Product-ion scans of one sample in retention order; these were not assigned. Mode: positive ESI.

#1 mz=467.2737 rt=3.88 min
- 167.0637 10.4
- 184.0648 10.4
- 223.0957 12.3
- 225.1198 11.4
- 243.0959 14.8
- 251.1181 25.9
- 251.1416 15.0
- 267.1515 14.2
- 303.0829 9.3
- 325.2240 12.1
- 347.1985 14.4
- 389.1809 18.0
- 415.2743 11.0
- 435.2328 9.7
- 447.2381 10.2
- 451.2504 14.2
- 465.2646 23.9
- 467.2714 100.0

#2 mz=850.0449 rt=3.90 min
- 249.0874 3.2
- 265.1505 3.6
- 293.1227 3.2
- 299.9295 6.3
- 301.1828 3.4
- 360.0755 3.4
- 368.9869 3.1
- 385.1216 3.3
- 432.9358 3.1
- 455.2862 3.0
- 471.9569 5.3
- 543.9637 5.4
- 563.9684 6.0
- 655.9654 4.1
- 675.9790 10.2
- 808.0057 100.0
- 809.0040 12.4
- 850.0515 22.2

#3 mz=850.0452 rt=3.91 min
- 207.0751 6.6
- 230.9251 8.6
- 236.9578 7.8
- 248.9188 12.1
- 293.0771 5.3
- 319.9297 6.4
- 359.9540 7.6
- 388.9826 7.1
- 389.9625 8.3
- 431.9445 5.9
- 451.9447 5.9
- 563.9628 10.6
- 627.9868 5.4
- 655.9722 15.1
- 675.9761 13.1
- 807.9963 100.0
- 809.0045 23.4
- 850.0388 44.9

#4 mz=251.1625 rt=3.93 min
- 119.0854 16.0
- 125.1324 9.2
- 178.0241 8.5
- 207.0992 10.4
- 227.0891 7.1
- 227.8933 11.3
- 233.1568 11.3
- 245.9624 16.2
- 251.1640 100.0

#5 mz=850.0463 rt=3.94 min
- 91.0556 5.2
- 193.1254 6.5
- 203.0685 5.8
- 207.0678 5.8
- 263.0825 5.3
- 267.9285 5.1
- 291.1751 5.2
- 319.9357 8.7
- 339.9434 8.9
- 428.2751 5.2
- 523.9603 7.1
- 543.9576 8.6
- 586.9587 5.5
- 655.9648 5.9
- 675.9824 26.4
- 808.0023 100.0
- 809.0042 21.0
- 850.0450 36.7

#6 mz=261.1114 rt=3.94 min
- 98.9857 24.0
- 143.0499 30.5
- 171.1186 19.2
- 222.0983 5.6
- 261.1147 100.0

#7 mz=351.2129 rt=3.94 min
- 137.0952 16.2
- 145.0268 21.6
- 223.1077 20.4
- 231.0951 20.4
- 249.0426 13.8
- 251.1237 24.3
- 256.1079 14.7
- 257.1553 22.8
- 263.1629 15.0
- 269.9345 17.1
- 293.1776 25.2
- 303.1779 24.0
- 310.9998 14.7
- 327.1691 25.8
- 329.1201 15.0
- 331.1880 17.4
- 349.1955 16.2
- 351.2126 100.0

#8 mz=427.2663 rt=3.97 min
- 125.0943 10.6
- 175.1112 6.1
- 197.0500 8.7
- 199.1480 10.9
- 229.1383 7.7
- 247.0394 7.0
- 275.1935 6.4
- 293.2088 8.0
- 311.2137 10.6
- 334.2300 9.8
- 351.2000 8.5
- 385.1848 7.9
- 403.2061 5.9
- 408.2697 9.0
- 410.2603 11.9
- 411.0520 13.5
- 425.2156 8.2
- 427.2644 100.0

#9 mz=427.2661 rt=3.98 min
- 173.1418 10.8
- 181.1245 8.2
- 185.0322 11.7
- 189.1260 8.0
- 212.1964 8.9
- 240.0909 7.6
- 284.0512 8.8
- 306.9292 7.4
- 308.1652 8.9
- 311.2184 11.6
- 329.0930 12.0
- 363.1463 8.0
- 384.8889 10.8
- 391.2489 10.5
- 393.2296 7.9
- 411.3170 8.3
- 425.2400 8.0
- 427.2695 100.0

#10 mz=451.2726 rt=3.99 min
- 139.0463 18.4
- 162.0666 19.6
- 201.0618 27.5
- 228.1623 16.8
- 234.1791 18.0
- 249.1461 15.8
- 265.1412 25.0
- 277.2001 20.9
- 286.1892 18.4
- 293.2274 18.0
- 309.1742 28.2
- 311.2190 15.8
- 331.1160 19.0
- 369.2047 13.9
- 391.2366 20.6
- 431.2795 13.9
- 449.2548 16.5
- 451.2685 100.0

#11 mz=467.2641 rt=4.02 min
- 111.0785 13.9
- 124.9960 12.1
- 180.1301 13.2
- 197.1138 11.9
- 199.0892 12.6
- 241.0767 14.4
- 245.1222 17.6
- 250.1175 13.0
- 251.1247 48.6
- 252.1431 12.8
- 265.1421 17.3
- 283.1215 15.3
- 293.1366 13.0
- 339.1889 11.9
- 359.1904 11.0
- 449.2558 21.7
- 465.2502 39.5
- 467.2615 100.0

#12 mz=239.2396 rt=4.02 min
- 105.0328 10.5
- 163.0756 100.0
- 164.0789 7.5
- 223.1341 5.7
- 239.2390 3.4

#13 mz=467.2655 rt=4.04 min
- 98.0667 15.9
- 121.0382 19.8
- 126.1266 19.5
- 156.1052 25.6
- 163.0773 17.1
- 202.1202 18.3
- 211.1186 14.9
- 251.1200 31.4
- 265.1386 23.5
- 275.1566 26.2
- 283.1656 16.2
- 293.1396 17.4
- 293.2014 20.4
- 351.1938 23.2
- 449.2695 34.2
- 450.2808 19.5
- 465.2509 22.3
- 467.2671 100.0

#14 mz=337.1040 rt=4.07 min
- 112.0750 8.6
- 120.0810 19.1
- 172.1463 22.6
- 214.0609 15.1
- 222.0777 15.6
- 239.1401 19.4
- 274.2537 14.8
- 278.1933 13.4
- 294.1790 10.2
- 311.1865 10.8
- 317.2287 7.0
- 318.1609 14.8
- 318.2184 12.9
- 319.1731 15.6
- 319.2016 8.3
- 321.2139 11.0
- 335.2177 11.0
- 337.1044 100.0

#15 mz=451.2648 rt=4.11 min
- 93.0697 11.1
- 213.1987 16.4
- 221.1461 14.6
- 267.1506 15.3
- 291.1581 23.4
- 295.0976 14.4
- 309.1616 12.0
- 333.1604 13.9
- 333.1809 14.6
- 333.2029 11.3
- 359.2094 12.0
- 375.2234 13.4
- 391.1995 13.2
- 395.2426 11.8
- 414.2777 10.7
- 448.7547 10.9
- 449.2558 11.3
- 451.2692 100.0

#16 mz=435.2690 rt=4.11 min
- 178.0856 6.7
- 206.0523 6.5
- 219.1018 8.4
- 269.0952 9.3
- 311.2181 5.7
- 317.0827 7.2
- 317.2032 7.5
- 318.1430 9.0
- 319.1433 5.8
- 364.9783 11.0
- 380.8501 5.8
- 382.2098 6.5
- 417.2676 7.7
- 418.2693 7.5
- 419.2845 8.6
- 433.2018 12.0
- 433.2534 9.7
- 435.2718 100.0

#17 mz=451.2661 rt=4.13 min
- 139.0490 12.1
- 164.0783 12.1
- 211.0920 10.3
- 215.1406 10.5
- 227.1237 10.3
- 261.1230 14.5
- 278.2455 12.3
- 291.1613 12.1
- 299.1870 13.3
- 309.1392 13.5
- 309.1721 10.7
- 333.1509 11.5
- 391.2125 10.3
- 399.2400 17.5
- 432.2179 12.1
- 448.2748 15.7
- 449.2536 16.5
- 451.2631 100.0

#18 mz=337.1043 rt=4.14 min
- 99.9900 14.9
- 149.0934 9.0
- 166.0825 14.3
- 172.0737 8.9
- 259.1586 9.9
- 259.9375 10.6
- 273.1782 10.4
- 293.0963 11.0
- 311.1884 8.7
- 329.2095 14.3
- 331.2113 7.1
- 335.2190 28.5
- 335.3068 14.3
- 337.1007 100.0

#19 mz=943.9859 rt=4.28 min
- 95.0857 23.5
- 179.0719 22.7
- 187.0761 22.0
- 201.1352 23.5
- 207.0704 42.4
- 251.1203 20.0
- 265.1623 18.8
- 311.1941 31.0
- 333.1955 25.5
- 339.1116 20.0
- 395.1441 30.6
- 477.2661 23.1
- 535.1951 21.2
- 544.1647 24.3
- 545.1359 20.4
- 599.2620 18.8
- 612.3730 21.2
- 943.9917 100.0

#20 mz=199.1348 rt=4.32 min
- 77.0381 18.6
- 97.0996 49.5
- 125.0979 47.4
- 135.0797 100.0
- 153.0965 57.7
- 158.9458 41.2
- 171.1519 81.4
- 175.0338 88.7
- 183.0272 40.2
- 183.0991 61.9

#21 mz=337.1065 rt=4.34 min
- 109.0674 12.1
- 119.0853 11.1
- 125.1393 11.3
- 163.1434 10.7
- 228.1333 9.1
- 237.1257 17.3
- 247.9563 13.7
- 248.2514 8.7
- 267.1373 9.9
- 289.1650 11.7
- 301.0878 15.5
- 301.2144 9.9
- 311.1981 10.9
- 319.2689 19.8
- 335.1320 8.1
- 335.1821 27.0
- 335.2122 38.5
- 337.1074 100.0

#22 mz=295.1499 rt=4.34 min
- 101.0625 15.7
- 122.1036 9.3
- 133.0977 8.7
- 163.1461 11.3
- 179.1061 11.8
- 192.1475 10.0
- 216.1238 10.5
- 223.1003 13.1
- 233.2271 8.5
- 235.1675 20.8
- 265.0984 2.8
- 277.2170 23.6
- 278.1288 4.6
- 279.1587 11.8
- 295.1516 100.0

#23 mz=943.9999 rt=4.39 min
- 161.0603 30.1
- 209.0839 33.6
- 223.0874 24.0
- 243.0571 32.7
- 244.0555 24.5
- 247.0936 28.4
- 251.1852 31.9
- 281.1116 26.6
- 310.0764 28.4
- 348.1988 26.2
- 371.2446 25.8
- 388.1530 23.1
- 524.3051 19.7
- 562.0978 25.8
- 564.3607 34.1
- 566.9391 19.2
- 599.9499 27.1
- 944.0001 100.0

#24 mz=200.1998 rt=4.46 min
- 181.1614 10.8
- 200.2015 100.0

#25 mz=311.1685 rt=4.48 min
- 137.0970 11.4
- 151.1101 10.7
- 165.1584 8.5
- 193.1076 11.0
- 259.1775 9.0
- 271.1036 8.1
- 271.2110 9.4
- 271.2632 7.4
- 274.1875 4.6
- 309.1647 7.5
- 311.1727 100.0

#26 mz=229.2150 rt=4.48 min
- 109.0984 26.6
- 125.8903 4.9
- 201.0931 14.6
- 211.1486 15.2
- 211.1648 17.6
- 229.2184 100.0

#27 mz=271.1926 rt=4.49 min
- 109.1001 21.6
- 117.0555 22.3
- 117.1600 8.4
- 151.1439 16.9
- 155.1385 11.5
- 163.0798 14.5
- 195.1384 63.2
- 199.1736 5.1
- 212.2127 16.2
- 229.2217 30.4
- 244.1576 13.2
- 247.2240 17.9
- 253.1796 10.1
- 255.1605 100.0
- 256.1596 26.0
- 256.9340 11.5

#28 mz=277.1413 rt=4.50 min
- 114.0871 5.5
- 135.1160 2.2
- 151.0715 2.8
- 170.0240 5.5
- 173.1295 1.1
- 187.1128 6.7
- 191.1057 3.3
- 198.1885 1.6
- 201.0414 3.0
- 205.1213 2.7
- 231.0979 3.3
- 233.1275 5.5
- 233.1537 3.7
- 235.1382 4.0
- 249.0278 2.9
- 277.1433 100.0

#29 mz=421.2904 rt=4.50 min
- 179.0745 11.9
- 184.1193 14.1
- 193.1554 7.4
- 249.2321 14.5
- 251.1385 8.0
- 277.2273 12.6
- 316.1898 10.4
- 329.1960 12.1
- 331.2066 12.1
- 342.2468 9.5
- 388.2405 9.1
- 403.2692 11.7
- 404.2279 9.5
- 404.2704 7.2
- 406.2222 14.1
- 419.2320 11.9
- 419.2670 47.1
- 421.2902 100.0

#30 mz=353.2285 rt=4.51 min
- 113.0948 12.8
- 181.1293 4.5
- 191.0223 2.3
- 193.1977 13.4
- 195.1449 9.7
- 209.0831 15.2
- 209.1111 9.9
- 221.1481 12.3
- 222.0511 8.9
- 263.1480 4.5
- 313.2050 10.9
- 325.1504 10.5
- 336.2202 10.3
- 350.1315 7.0
- 351.2205 36.8
- 353.2309 100.0

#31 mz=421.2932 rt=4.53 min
- 161.0933 7.7
- 171.1362 6.1
- 173.1495 5.1
- 187.1134 7.5
- 200.1325 12.1
- 233.1900 6.5
- 244.1211 6.8
- 281.1906 10.1
- 285.1409 7.9
- 313.1995 5.1
- 328.2354 6.8
- 387.1323 7.5
- 399.1356 9.2
- 404.2864 10.3
- 405.2253 10.7
- 419.2426 24.0
- 419.2774 14.7
- 421.2891 100.0

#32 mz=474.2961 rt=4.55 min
- 111.1216 6.7
- 156.0736 12.8
- 187.1143 6.4
- 241.1798 7.7
- 245.1580 6.0
- 245.1809 6.0
- 253.0501 8.7
- 265.1751 6.4
- 271.0115 6.0
- 302.1480 8.9
- 313.3713 7.3
- 367.2862 5.9
- 411.2350 6.0
- 416.2785 6.2
- 428.2960 18.0
- 430.3065 18.0
- 472.3203 7.6
- 474.2960 100.0

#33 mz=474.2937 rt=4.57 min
- 95.0478 14.8
- 156.0795 11.9
- 170.1234 12.4
- 188.0666 8.6
- 229.1144 9.0
- 256.1449 8.8
- 295.2244 10.1
- 339.2201 8.5
- 340.2799 9.2
- 356.0638 8.8
- 356.1732 9.7
- 369.2778 10.3
- 398.1947 8.8
- 428.2807 13.0
- 430.3069 10.3
- 430.3261 11.5
- 454.3415 9.2
- 474.2933 100.0

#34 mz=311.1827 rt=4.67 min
- 85.0993 4.6
- 170.1267 7.7
- 221.2239 8.8
- 235.2413 7.9
- 248.2028 4.3
- 265.1449 6.9
- 271.2509 6.2
- 280.1787 7.9
- 285.0659 5.2
- 292.2401 9.4
- 295.0856 6.9
- 309.2005 10.4
- 311.1790 100.0

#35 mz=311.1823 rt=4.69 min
- 81.0708 6.7
- 125.0906 3.1
- 201.1651 6.5
- 249.1858 5.7
- 254.0377 6.8
- 258.1576 8.2
- 271.2704 5.4
- 277.2171 7.7
- 283.0236 4.1
- 293.2149 6.1
- 295.1891 2.6
- 309.1734 10.9
- 311.1813 100.0

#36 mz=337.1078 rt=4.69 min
- 140.1153 10.6
- 192.1157 8.0
- 197.1225 10.5
- 221.1571 7.4
- 234.1473 7.4
- 240.2300 5.8
- 256.1307 10.8
- 269.9862 10.5
- 291.1125 6.4
- 303.1957 6.8
- 317.2560 10.0
- 319.2845 6.1
- 331.2188 6.1
- 335.1370 7.4
- 335.1785 5.8
- 335.2209 70.8
- 335.3096 7.4
- 337.1046 100.0

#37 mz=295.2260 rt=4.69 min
- 96.0536 22.3
- 99.0824 23.8
- 111.0873 26.1
- 137.1284 18.1
- 165.1692 21.9
- 177.1622 100.0
- 193.1185 21.2
- 197.1469 20.0
- 201.1666 21.5
- 231.1351 18.1
- 233.2095 31.9
- 234.1995 28.5
- 255.1584 20.0
- 255.2390 18.5
- 260.2052 23.1
- 277.2109 54.6
- 278.2224 64.6
- 279.2236 31.9

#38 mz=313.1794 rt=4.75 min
- 94.0661 8.8
- 135.0845 9.9
- 250.7667 12.6
- 251.8024 5.5
- 266.9171 10.7
- 289.2269 10.5
- 298.1614 8.4
- 310.1638 6.7
- 311.2563 11.6
- 313.1840 100.0

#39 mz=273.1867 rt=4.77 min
- 109.0653 30.7
- 116.0031 26.4
- 168.1124 38.0
- 170.7984 11.0
- 218.1951 35.0
- 231.2234 30.7
- 239.1333 27.0
- 251.0681 29.4
- 254.2446 100.0
- 255.2504 11.7
- 257.2452 20.9

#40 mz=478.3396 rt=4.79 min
- 101.0570 19.0
- 141.0968 19.4
- 173.0825 21.5
- 214.1109 21.9
- 222.0929 23.7
- 240.2486 17.6
- 249.1541 26.5
- 251.0193 29.8
- 251.1722 25.1
- 253.1925 20.4
- 275.1269 18.6
- 291.1649 18.3
- 424.2904 17.9
- 460.3354 30.5
- 466.2732 18.3
- 475.2491 17.6
- 475.2752 29.0
- 478.3342 100.0

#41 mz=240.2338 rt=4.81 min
- 95.0879 16.5
- 133.0887 14.3
- 221.0816 10.4
- 240.2353 100.0

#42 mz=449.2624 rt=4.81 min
- 132.0678 11.0
- 161.0213 6.8
- 174.0783 10.6
- 175.0727 6.4
- 222.1490 12.1
- 225.1121 6.9
- 260.0521 5.9
- 276.2064 6.8
- 295.2479 8.9
- 304.1043 7.0
- 329.1809 6.9
- 404.2365 8.9
- 417.2278 7.0
- 431.2505 7.9
- 433.2708 14.2
- 433.8899 6.1
- 447.2278 13.9
- 449.2673 100.0

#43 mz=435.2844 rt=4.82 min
- 156.0736 33.8
- 181.1185 39.6
- 200.1231 25.9
- 209.0462 36.0
- 233.1149 26.6
- 254.1177 32.4
- 264.1089 47.5
- 265.1820 28.1
- 320.1961 34.5
- 368.1411 50.4
- 373.2611 64.8
- 396.2371 30.9
- 398.2817 41.0
- 416.2492 35.3
- 416.3073 71.9
- 433.2150 28.1
- 433.2593 100.0
- 433.3004 75.5

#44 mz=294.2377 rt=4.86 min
- 85.1031 20.8
- 94.0721 21.7
- 99.0443 28.9
- 123.0736 12.0
- 137.0999 9.9
- 170.1120 16.8
- 177.1266 22.7
- 177.1587 38.5
- 195.0995 12.8
- 195.1669 15.2
- 222.0969 14.2
- 259.2008 18.4
- 275.1968 11.0
- 277.2126 36.6
- 278.2126 13.9
- 294.2369 100.0

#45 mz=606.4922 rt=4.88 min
- 189.1213 4.9
- 198.1918 4.2
- 260.2329 4.3
- 278.2419 5.1
- 280.2638 32.1
- 281.2729 5.2
- 293.1344 4.4
- 294.2496 4.5
- 298.2781 8.4
- 314.1993 4.5
- 316.2849 100.0
- 317.2888 12.2
- 318.2103 4.1
- 318.2922 4.4
- 335.1898 4.2
- 457.2711 4.4
- 603.4946 4.9
- 604.3950 5.1

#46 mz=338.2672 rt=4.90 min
- 115.0745 28.1
- 171.1206 12.3
- 177.0964 11.6
- 178.1687 11.8
- 209.0996 5.3
- 210.1051 15.2
- 245.1546 15.2
- 265.1458 14.7
- 279.2376 13.1
- 290.1711 10.8
- 296.1552 15.2
- 301.1782 11.3
- 308.1890 11.6
- 312.2142 10.0
- 315.1574 8.7
- 331.2121 12.3
- 336.3292 11.0
- 338.2625 100.0

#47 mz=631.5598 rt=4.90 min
- 197.1926 7.2
- 237.1784 6.9
- 249.2374 8.6
- 250.2553 6.1
- 280.2651 33.9
- 281.2419 6.8
- 298.2771 22.8
- 300.0389 6.4
- 301.2889 5.7
- 305.1339 5.7
- 316.2874 100.0
- 317.2898 30.4
- 318.2917 11.4
- 329.1021 6.0
- 338.2706 5.5
- 349.1573 5.7
- 445.2419 7.0
- 629.3858 6.4

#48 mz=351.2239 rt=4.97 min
- 154.1246 90.7
- 173.1244 49.4
- 209.1469 73.4
- 222.9857 69.3
- 239.1873 44.0
- 269.1706 100.0
- 275.1775 42.7
- 277.2248 74.7
- 286.1894 54.7
- 306.2816 72.0
- 308.2295 54.7
- 309.1718 66.7
- 327.1561 81.4
- 329.0348 56.0
- 334.2036 85.4
- 345.2217 64.0
- 345.8571 48.0
- 349.2791 77.4

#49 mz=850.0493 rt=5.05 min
- 232.9245 5.5
- 245.9413 8.6
- 304.2903 6.2
- 319.9565 5.1
- 324.2804 5.1
- 329.9836 5.4
- 359.9453 7.0
- 375.1942 5.5
- 452.9407 5.5
- 561.3223 5.6
- 563.9650 5.9
- 608.3348 5.6
- 649.3549 5.2
- 675.9807 7.2
- 807.9987 100.0
- 808.9943 14.1
- 847.4219 6.0
- 850.0438 63.7

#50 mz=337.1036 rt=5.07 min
- 102.1056 20.3
- 173.1282 11.3
- 186.1366 13.2
- 209.0885 11.7
- 221.0793 5.7
- 223.0835 7.6
- 249.0983 9.9
- 257.1944 11.3
- 261.2221 4.0
- 273.1899 5.9
- 291.2026 13.2
- 292.2208 8.6
- 293.1675 12.2
- 298.0736 11.5
- 298.1295 7.1
- 302.7137 7.3
- 335.2577 15.9
- 337.1081 100.0

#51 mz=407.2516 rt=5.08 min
- 101.0727 4.9
- 111.0849 4.7
- 121.0437 9.2
- 155.1383 4.0
- 172.1194 3.9
- 191.0699 4.1
- 205.1950 4.0
- 230.1541 4.0
- 251.1666 4.2
- 259.0014 4.2
- 318.1050 3.8
- 365.1898 5.6
- 373.1093 16.5
- 374.2178 3.7
- 381.2492 4.0
- 389.2422 19.4
- 391.2574 8.6
- 407.2496 100.0

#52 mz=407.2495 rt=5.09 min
- 121.0394 17.3
- 157.1160 11.3
- 163.0829 11.5
- 184.0547 11.6
- 209.1984 10.6
- 273.0868 11.0
- 317.1156 11.1
- 329.0792 18.9
- 330.0903 15.0
- 346.1001 12.1
- 372.1065 16.3
- 373.1042 71.4
- 374.1042 25.4
- 375.1047 16.3
- 389.2415 28.4
- 391.2617 12.1
- 405.1322 16.4
- 407.2536 100.0

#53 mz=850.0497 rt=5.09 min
- 171.1394 5.7
- 225.1101 7.8
- 227.9232 6.8
- 245.9355 4.8
- 247.9499 6.1
- 295.2743 4.9
- 413.1280 4.7
- 451.9521 5.1
- 498.2748 5.2
- 523.4215 5.8
- 543.9583 9.8
- 563.9782 4.9
- 583.9662 5.2
- 655.9879 6.2
- 675.9720 21.4
- 676.9895 6.9
- 807.9971 100.0
- 809.0067 10.8

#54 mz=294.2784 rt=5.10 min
- 96.0736 6.3
- 97.0992 5.6
- 109.0663 9.0
- 147.1220 5.8
- 149.0880 5.6
- 155.0868 4.7
- 169.9718 6.8
- 224.9860 6.6
- 235.1310 6.5
- 264.2592 6.6
- 265.2743 4.8
- 272.1011 6.3
- 274.2462 4.7
- 275.1728 1.4
- 277.2186 12.6
- 292.2644 5.0
- 294.2778 100.0

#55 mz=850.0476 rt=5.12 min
- 157.1063 7.3
- 232.9145 6.5
- 245.9405 10.3
- 320.9184 9.6
- 349.1868 7.6
- 361.1461 6.5
- 411.9453 8.7
- 436.2544 7.4
- 490.1963 6.6
- 511.3693 6.6
- 563.9733 14.3
- 591.3027 6.6
- 675.9828 24.8
- 696.0292 12.3
- 807.9989 100.0
- 809.0002 24.6
- 810.0094 7.4
- 850.0416 56.3

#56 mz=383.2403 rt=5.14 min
- 143.1076 2.7
- 147.0634 2.6
- 159.0759 2.4
- 177.0913 2.3
- 217.1870 2.9
- 250.1789 2.3
- 293.2111 3.2
- 297.1355 4.8
- 324.7153 3.4
- 326.2775 2.3
- 338.3044 9.8
- 339.3084 3.6
- 340.3221 2.3
- 359.2096 2.3
- 381.1800 2.6
- 381.2618 26.4
- 381.3094 2.4
- 383.2408 100.0

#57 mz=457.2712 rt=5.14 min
- 93.0672 59.6
- 95.0878 47.1
- 127.0768 82.7
- 139.0538 100.0
- 139.1168 59.6
- 142.9418 36.5
- 165.0907 63.5
- 167.0487 40.4
- 224.1306 51.9
- 280.2278 38.5
- 311.1330 45.2
- 343.2624 50.0
- 345.1656 36.5
- 353.2841 66.3
- 371.2774 49.0
- 389.2096 88.4
- 393.1935 44.2
- 438.2718 36.5

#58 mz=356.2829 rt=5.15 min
- 112.0747 31.8
- 146.0227 16.3
- 149.1329 17.5
- 159.0666 16.5
- 171.1134 15.8
- 175.1121 25.6
- 193.0844 16.0
- 201.1481 16.3
- 202.0956 18.0
- 213.1810 12.3
- 279.2365 19.8
- 291.1894 11.0
- 298.2340 13.3
- 313.2133 11.8
- 323.2152 12.3
- 327.2076 11.0
- 331.2097 12.0
- 356.2778 100.0

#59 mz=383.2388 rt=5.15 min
- 113.0988 1.4
- 145.1110 2.6
- 159.0778 1.5
- 187.1505 1.4
- 209.1248 1.1
- 215.1785 1.2
- 223.1315 1.2
- 228.2275 1.8
- 283.1516 1.2
- 310.2058 1.6
- 324.1306 1.4
- 326.2680 2.1
- 335.1983 1.4
- 367.2604 2.6
- 368.2558 2.0
- 377.2107 1.2
- 381.2614 14.3
- 383.2398 100.0

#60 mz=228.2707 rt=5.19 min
- 97.0637 7.4
- 135.1201 13.8
- 135.1675 5.7
- 139.1104 7.7
- 139.8650 3.0
- 144.1138 8.6
- 163.9383 9.3
- 177.1223 8.6
- 179.1347 6.7
- 184.2113 7.2
- 191.1778 4.0
- 192.1860 3.0
- 209.1493 9.4
- 225.1672 6.9
- 228.2702 100.0

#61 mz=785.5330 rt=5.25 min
- 233.0890 4.7
- 243.0468 6.6
- 268.2621 100.0
- 269.2672 7.5
- 270.2819 7.9
- 287.0922 7.1
- 288.2495 5.0
- 311.1146 4.5
- 325.0989 6.1
- 333.2002 4.3
- 371.3297 59.9
- 372.3293 22.8
- 373.3230 6.0
- 373.3504 5.0
- 405.2610 3.8
- 416.2527 4.3
- 752.4191 4.4
- 783.4088 6.0

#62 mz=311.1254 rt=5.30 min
- 85.0254 12.1
- 95.0829 7.4
- 97.0649 12.5
- 109.0628 11.3
- 115.0755 13.6
- 140.0667 11.9
- 142.9381 23.4
- 151.1123 11.3
- 215.1386 12.3
- 253.1339 12.7
- 262.2276 15.5
- 275.2106 5.5
- 277.2306 12.7
- 293.2221 21.7
- 295.2240 10.6
- 309.1918 10.6
- 311.1279 100.0

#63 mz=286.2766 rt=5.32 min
- 95.0868 34.9
- 226.2099 19.6
- 227.1258 24.3
- 227.1613 11.0
- 239.2640 7.1
- 240.2310 19.6
- 240.8076 4.7
- 244.1500 12.5
- 244.2281 16.1
- 268.2633 100.0
- 269.2693 14.5
- 270.2690 32.2

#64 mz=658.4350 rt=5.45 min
- 278.2802 2.3
- 279.2923 3.2
- 290.2866 2.5
- 306.2852 3.1
- 308.2950 25.0
- 309.2958 3.7
- 310.3047 2.2
- 326.3035 15.3
- 327.3058 3.6
- 344.3166 100.0
- 345.3189 18.8
- 346.3179 2.8

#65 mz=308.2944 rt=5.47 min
- 82.0271 45.3
- 99.0824 40.2
- 163.0732 20.5
- 163.1099 59.0
- 209.1939 100.0
- 212.1240 49.6
- 232.1540 41.9
- 245.0984 30.8
- 267.1964 28.2
- 268.2089 47.9
- 269.2913 47.9
- 277.2695 35.9
- 291.2478 31.6
- 292.2598 35.0
- 306.2881 24.8

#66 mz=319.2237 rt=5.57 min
- 99.9888 11.5
- 109.1016 19.8
- 149.0800 19.5
- 153.1249 16.1
- 191.1757 11.8
- 193.1925 16.4
- 197.1870 27.0
- 201.1641 16.7
- 241.2238 18.1
- 257.2086 11.2
- 270.2690 17.2
- 295.1920 22.7
- 299.2637 18.1
- 301.1580 14.7
- 301.2487 17.2
- 315.2080 11.5
- 317.2191 54.0
- 319.2216 100.0

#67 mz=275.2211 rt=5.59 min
- 81.0695 22.8
- 83.0831 21.3
- 85.0618 36.3
- 95.0839 57.1
- 97.1072 17.4
- 107.0734 22.2
- 109.0969 28.8
- 132.1014 14.7
- 136.0797 16.2
- 165.1624 37.2
- 183.1740 67.6
- 184.1712 19.8
- 257.2080 100.0
- 257.2549 12.0
- 258.2172 34.5
- 259.2268 20.1
- 271.1805 5.1
- 275.2185 55.9

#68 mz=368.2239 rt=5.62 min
- 91.0498 27.4
- 101.0592 30.6
- 120.0864 23.0
- 124.0480 25.8
- 129.0656 31.9
- 135.0802 30.6
- 185.1293 21.8
- 191.1059 26.6
- 197.1509 26.6
- 209.1146 27.4
- 242.0402 28.6
- 272.1371 21.4
- 327.1970 100.0
- 328.1698 20.6
- 328.2046 22.2
- 345.2063 64.5
- 346.2116 28.6
- 366.2750 33.9

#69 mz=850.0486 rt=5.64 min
- 245.9423 5.5
- 246.9220 6.6
- 250.9148 4.2
- 299.9173 4.6
- 319.2293 4.7
- 319.9342 4.4
- 429.9485 6.0
- 431.9449 4.7
- 451.9521 4.6
- 543.9642 5.1
- 563.9748 6.2
- 675.9824 14.7
- 677.0038 4.3
- 695.9741 4.7
- 808.0016 100.0
- 808.9977 23.2
- 810.0150 7.0
- 850.0421 40.3

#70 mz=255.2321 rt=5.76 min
- 81.0720 32.9
- 95.0881 18.9
- 111.1179 17.1
- 116.0763 16.8
- 125.1388 16.4
- 129.0499 16.4
- 135.1189 19.6
- 167.1453 41.8
- 180.1526 27.5
- 181.1513 15.0
- 185.1540 17.1
- 191.1774 23.9
- 219.2086 22.5
- 220.2153 39.6
- 236.2086 29.6
- 237.2245 100.0
- 238.2266 39.6
- 255.2348 65.4

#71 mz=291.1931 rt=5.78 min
- 141.0993 9.1
- 163.1497 8.0
- 174.1333 9.6
- 213.1348 9.9
- 232.1344 8.9
- 237.1545 6.2
- 255.2303 6.0
- 267.0843 5.2
- 272.1585 5.9
- 275.2240 8.9
- 286.1958 5.0
- 289.1241 10.8
- 291.1919 100.0

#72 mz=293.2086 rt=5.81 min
- 107.0710 8.0
- 124.1212 8.0
- 155.0602 11.2
- 171.1186 11.5
- 175.0988 8.6
- 179.1463 9.0
- 209.9462 5.1
- 231.2053 6.0
- 239.1477 7.4
- 239.2270 5.7
- 250.1769 6.5
- 257.2077 19.1
- 275.1976 25.1
- 276.2005 8.6
- 277.2158 11.4
- 291.1211 5.2
- 291.2392 5.7
- 293.2057 100.0

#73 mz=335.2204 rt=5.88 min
- 167.1149 10.2
- 171.0415 16.9
- 176.0685 22.3
- 217.1438 10.2
- 231.1537 18.8
- 256.2332 10.8
- 295.2242 15.3
- 331.2148 11.5
- 333.2349 12.1
- 335.2164 100.0

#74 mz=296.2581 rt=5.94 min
- 86.0588 14.7
- 107.0816 16.1
- 121.1034 16.1
- 137.1262 19.4
- 147.1221 16.6
- 153.1290 28.6
- 173.1146 12.4
- 219.2075 12.0
- 238.2133 12.4
- 256.2368 11.3
- 259.2000 18.7
- 261.2112 13.4
- 263.2338 12.7
- 275.2581 11.5
- 277.2127 21.4
- 279.2339 100.0
- 280.2323 22.6
- 296.2621 77.2

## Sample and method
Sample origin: Homo sapiens
MS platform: maXis
Preparation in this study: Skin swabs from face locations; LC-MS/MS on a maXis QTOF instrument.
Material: facial skin swab
Treatment: Colgate facial cleanser
Time: day 14, 4 hours after use
Dataset: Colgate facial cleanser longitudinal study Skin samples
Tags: Facial cleanser, skin, temporal
MassIVE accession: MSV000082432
